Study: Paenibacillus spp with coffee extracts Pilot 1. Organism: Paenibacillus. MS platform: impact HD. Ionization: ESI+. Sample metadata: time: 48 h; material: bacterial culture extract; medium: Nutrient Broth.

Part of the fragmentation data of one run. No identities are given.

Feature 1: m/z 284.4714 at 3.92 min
m/e|rel_int [%]
253.114|7
235.104|29
231.110|6
228.131|18
217.092|7
212.104|6
211.102|41
207.106|7
185.083|11
169.078|10
166.039|7
162.081|8
156.054|34
152.047|8
138.042|10
129.077|7
120.054|15
115.060|10
112.058|8
110.044|100
83.029|6
70.032|27

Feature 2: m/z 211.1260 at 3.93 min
m/e|rel_int [%]
211.126|50
209.149|6
183.128|22
167.132|8
162.084|7
156.057|9
154.051|56
138.104|67
136.059|7
134.034|9
127.060|6
121.049|6
114.063|22
110.043|100
98.031|38
95.030|14
93.016|14
86.065|19
83.028|16
82.034|6
82.022|8
70.032|80

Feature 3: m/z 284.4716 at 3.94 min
m/e|rel_int [%]
253.112|6
235.102|27
231.108|8
228.127|16
217.091|9
212.102|8
211.102|55
185.085|14
169.075|7
166.041|8
157.055|8
156.054|46
155.060|7
138.042|7
129.078|7
120.054|13
115.059|7
112.059|11
111.048|7
110.043|100
84.049|12
70.032|17

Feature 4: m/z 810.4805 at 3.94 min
m/e|rel_int [%]
583.329|3
582.327|8
555.335|3
554.331|6
470.242|9
469.240|33
442.245|2
441.245|5
440.288|5
439.285|14
373.186|3
372.184|15
344.189|3
342.230|2
230.142|11
229.138|100
211.127|13
184.133|5
183.129|41
86.065|4
70.032|8

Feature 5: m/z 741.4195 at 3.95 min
m/e|rel_int [%]
606.329|2
494.244|6
493.241|21
466.248|3
465.246|8
441.300|2
382.158|3
381.156|25
380.153|85
284.099|16
283.095|100
256.100|9
255.099|53
244.148|3
231.153|5
229.137|5
227.101|13
211.127|5
183.129|5
129.076|3
86.065|3

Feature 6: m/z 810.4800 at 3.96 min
m/e|rel_int [%]
583.329|3
582.328|7
555.334|3
554.331|5
470.243|8
469.240|30
442.248|2
441.244|6
440.290|4
439.287|12
373.184|3
372.183|13
344.190|3
230.142|14
229.139|100
211.127|10
184.132|7
183.129|48
86.065|6
70.032|12

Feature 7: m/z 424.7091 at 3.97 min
m/e|rel_int [%]
424.709|23
377.166|15
368.668|47
368.165|100
345.163|17
313.149|14
235.105|20
231.109|18
229.137|19
207.103|19
195.070|13
183.132|22
167.002|16
156.053|15
130.977|27
129.076|69
120.055|43
110.044|82
86.066|49
84.049|24
84.013|14
70.032|17

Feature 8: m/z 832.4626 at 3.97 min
m/e|rel_int [%]
832.460|100
721.374|1
720.375|5
719.376|13
622.323|1
576.307|2
574.357|2
461.267|2
427.245|1
324.216|1
320.148|1
244.115|1
229.137|5
229.106|1
217.116|1
211.125|2
183.128|4
173.071|1
155.058|1
129.077|2
86.065|2
70.031|2

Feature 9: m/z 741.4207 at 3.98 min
m/e|rel_int [%]
494.241|8
493.243|14
465.244|9
381.161|20
380.153|75
360.184|6
284.099|24
283.095|100
256.103|17
255.098|57
231.155|7
229.137|13
227.101|20
211.128|9
187.089|6
183.129|17
171.055|8
136.051|6
129.076|11
120.054|10
86.065|7
70.032|7

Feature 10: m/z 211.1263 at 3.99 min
m/e|rel_int [%]
211.126|30
193.056|61
192.049|9
183.128|13
169.055|79
168.050|7
167.039|16
156.053|11
155.130|7
154.052|55
153.042|10
152.048|10
138.103|53
115.026|7
114.063|25
110.043|100
98.031|37
93.015|15
86.066|11
83.029|18
72.010|11
70.032|60

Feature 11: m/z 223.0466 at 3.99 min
m/e|rel_int [%]
214.967|4
210.992|10
209.995|13
208.994|100
208.014|6
207.014|52
196.957|7
194.978|3
192.979|5
191.982|6
190.981|55
189.003|3
178.946|3
169.014|9
164.963|2
151.001|7
132.989|5
120.054|2
110.043|7
91.026|2
84.051|3
73.013|3

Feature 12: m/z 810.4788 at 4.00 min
m/e|rel_int [%]
582.329|8
470.242|11
469.241|34
442.243|5
441.238|8
440.286|5
439.286|16
372.185|13
326.199|5
230.143|9
229.138|100
226.102|5
211.129|16
184.137|6
183.129|55
171.056|5
136.051|6
129.074|5
120.056|6
110.041|6
86.067|13
70.031|14

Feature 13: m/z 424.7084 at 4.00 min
m/e|rel_int [%]
368.172|14
286.148|16
253.117|14
235.103|20
231.109|21
211.126|17
211.100|12
207.102|12
183.130|12
166.039|12
156.054|46
148.988|13
136.052|27
130.977|18
129.076|64
120.054|28
110.043|100
102.025|17
86.065|35
86.029|12
84.049|29
70.032|23

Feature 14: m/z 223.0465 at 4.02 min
m/e|rel_int [%]
210.993|11
209.994|17
208.994|100
208.015|7
207.015|46
196.955|11
192.978|4
191.981|7
190.981|48
189.002|5
180.962|4
176.969|4
169.012|12
162.947|7
150.999|5
120.054|5
110.044|23
98.946|6
93.016|3
84.050|7
73.013|5
70.032|4

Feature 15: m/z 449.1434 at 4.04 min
m/e|rel_int [%]
394.080|13
393.080|42
355.025|5
338.014|14
337.013|100
195.067|9
175.097|4
174.996|12
162.994|12
159.065|5
156.054|6
155.057|4
147.092|6
136.052|8
129.077|16
120.054|13
112.059|4
110.043|27
86.065|8
84.050|6
83.018|17
70.031|6

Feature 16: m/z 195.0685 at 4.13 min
m/e|rel_int [%]
195.068|25
154.050|4
139.043|3
138.042|100
124.086|3
123.016|18
111.028|3
110.044|28
109.011|5
98.031|3
83.029|9
70.032|4

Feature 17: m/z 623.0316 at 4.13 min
m/e|rel_int [%]
623.031|83
558.014|34
541.005|9
540.003|100
477.985|38
475.989|24
457.979|6
455.982|19
415.966|13
413.970|15
395.958|5
393.964|22
373.956|5
353.946|4
351.949|9
331.944|13
311.936|4
291.925|5
289.931|8
287.934|5
269.924|5
125.966|5

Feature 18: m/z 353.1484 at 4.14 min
m/e|rel_int [%]
353.148|100
278.204|10
228.137|9
197.111|13
175.099|9
159.069|10
156.054|9
155.061|19
147.093|10
145.074|10
136.052|15
129.078|12
127.060|8
123.091|8
120.055|36
119.059|8
112.060|21
110.044|94
98.946|15
86.065|16
84.049|31
70.031|21

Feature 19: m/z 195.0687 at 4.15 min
m/e|rel_int [%]
195.068|25
154.050|6
139.044|4
138.042|100
123.017|14
110.043|27
109.013|6
98.030|4
83.029|9
70.032|3

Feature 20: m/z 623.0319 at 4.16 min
m/e|rel_int [%]
623.032|81
558.015|34
541.005|9
540.004|100
478.985|4
477.985|37
475.989|24
457.978|7
455.982|21
415.967|15
413.969|15
395.959|4
393.963|23
373.956|5
353.947|4
351.950|9
333.941|5
331.945|11
291.924|5
289.931|8
287.935|5
269.923|5

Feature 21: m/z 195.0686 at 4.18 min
m/e|rel_int [%]
195.068|23
154.051|5
139.045|5
138.042|100
124.086|2
123.017|18
110.043|26
109.012|6
98.031|3
83.029|10
70.032|3

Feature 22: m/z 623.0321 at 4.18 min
m/e|rel_int [%]
623.031|80
558.014|34
541.006|10
540.004|100
477.985|39
475.989|23
457.976|7
455.982|23
415.966|14
413.970|15
393.962|24
373.954|5
351.951|9
333.938|5
331.944|12
329.948|5
291.925|5
290.915|5
289.930|9
287.935|5
269.924|5
125.965|5

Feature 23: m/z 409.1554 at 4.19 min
m/e|rel_int [%]
409.155|100
289.091|4
254.196|8
231.106|3
211.127|3
181.111|3
155.066|4
142.062|6
137.052|3
136.051|10
130.080|4
129.079|11
127.062|3
120.054|10
116.961|3
116.045|3
110.043|15
102.028|3
98.945|5
91.025|3
84.049|14
70.033|6

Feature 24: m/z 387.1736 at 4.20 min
m/e|rel_int [%]
253.155|5
231.109|9
195.068|19
157.083|8
156.056|5
148.990|5
129.077|13
127.058|7
121.038|7
120.054|11
119.022|8
112.060|5
110.044|30
106.044|12
105.041|100
103.024|6
98.946|5
93.041|8
86.066|5
84.049|19
72.047|5
70.031|18

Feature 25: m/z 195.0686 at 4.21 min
m/e|rel_int [%]
195.068|24
154.051|5
139.044|3
138.042|100
123.016|17
110.043|32
109.011|4
98.031|4
83.029|9
70.031|3

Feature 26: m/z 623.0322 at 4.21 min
m/e|rel_int [%]
623.031|87
558.015|36
541.007|9
540.004|100
478.986|5
477.984|43
475.989|22
457.979|7
455.982|21
415.966|14
413.970|16
393.963|25
373.956|5
353.948|5
351.952|9
333.941|5
331.944|14
291.925|5
290.915|4
289.930|7
287.936|4
269.922|6

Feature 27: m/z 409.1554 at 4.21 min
m/e|rel_int [%]
409.156|100
345.121|4
254.197|58
241.140|12
226.142|3
211.124|5
211.103|4
197.110|5
195.070|5
169.113|3
156.055|3
142.062|39
136.050|8
129.076|17
120.054|10
113.043|3
110.043|15
98.945|4
86.065|6
84.050|6
84.012|3
70.032|11

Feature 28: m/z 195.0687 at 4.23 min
m/e|rel_int [%]
195.068|24
154.050|3
139.044|4
138.041|100
124.087|3
123.017|16
110.044|28
109.012|4
98.031|4
83.029|9
70.032|3
69.011|2

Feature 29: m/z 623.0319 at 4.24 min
m/e|rel_int [%]
623.031|83
558.015|32
541.006|8
540.004|100
477.986|36
475.989|21
457.980|6
455.983|19
415.966|14
413.971|15
395.960|4
393.964|22
373.956|4
353.945|4
351.951|8
333.940|4
331.944|13
329.949|4
290.915|4
289.932|8
287.935|5
269.924|5

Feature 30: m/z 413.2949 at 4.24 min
m/e|rel_int [%]
413.295|10
301.166|3
256.210|3
255.203|21
254.197|100
242.143|5
241.139|17
158.096|7
144.078|8
143.066|10
142.062|79
136.051|5
129.076|5
120.054|7
112.057|2
110.044|15
100.047|3
86.066|3
84.050|6
84.013|3
82.034|3
70.032|6
